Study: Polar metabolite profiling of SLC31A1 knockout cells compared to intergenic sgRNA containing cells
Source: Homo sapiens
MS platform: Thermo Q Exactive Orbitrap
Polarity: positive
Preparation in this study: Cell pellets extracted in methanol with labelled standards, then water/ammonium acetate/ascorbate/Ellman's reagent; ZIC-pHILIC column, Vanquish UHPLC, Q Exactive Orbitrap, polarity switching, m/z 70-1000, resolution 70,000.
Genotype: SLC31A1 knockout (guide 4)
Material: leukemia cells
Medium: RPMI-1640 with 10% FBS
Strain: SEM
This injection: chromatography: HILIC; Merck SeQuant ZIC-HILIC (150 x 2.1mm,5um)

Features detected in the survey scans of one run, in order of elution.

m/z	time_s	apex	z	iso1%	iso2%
335.108	637	4.3e5	-	-	-
315.082	637	3.3e5	-	-	-
183.029	637	2.6e5	-	-	-
391.134	637	2.3e5	-	-	-
403.097	637	2.3e5	-	-	-
152.034	637	2.3e5	-	-	-
232.081	639	1.6e6	-	-	-
139.087	639	1.2e6	-	-	-
320.097	639	1.1e6	-	-	-
327.082	639	5.7e5	-	-	-
307.066	639	4.5e5	-	-	-
386.071	639	3.4e5	-	-	-
389.118	639	3.0e5	-	-	-
332.097	640	8.7e5	-	-	-
480.134	640	5.8e5	-	-	-
374.119	640	3.7e5	-	-	-
226.035	640	3.4e5	-	-	-
449.139	640	2.3e5	-	-	-
287.087	641	4.1e5	-	-	-
204.050	641	2.5e5	-	-	-
263.124	643	1.2e6	-	-	-
140.034	643	3.8e5	-	-	-
144.982	644	1.3e6	-	-	-
212.087	644	3.3e5	-	-	-
243.061	645	4.4e5	-	-	-
426.124	645	3.8e5	-	-	-
209.056	645	2.5e5	-	-	-
143.045	647	1.3e6	-	-	-
146.980	647	5.6e5	-	-	-
316.113	647	5.3e5	-	-	-
340.123	647	4.8e5	-	-	-
154.013	647	3.2e5	-	-	-
198.040	648	1.8e6	-	-	-
145.061	648	6.5e5	-	-	-
180.050	648	5.1e5	-	-	-
823.594	648	4.8e5	-	-	-
333.093	648	3.1e5	-	-	-
431.079	648	3.0e5	-	-	-
116.034	648	2.8e5	-	-	-
110.024	648	2.5e5	-	-	-
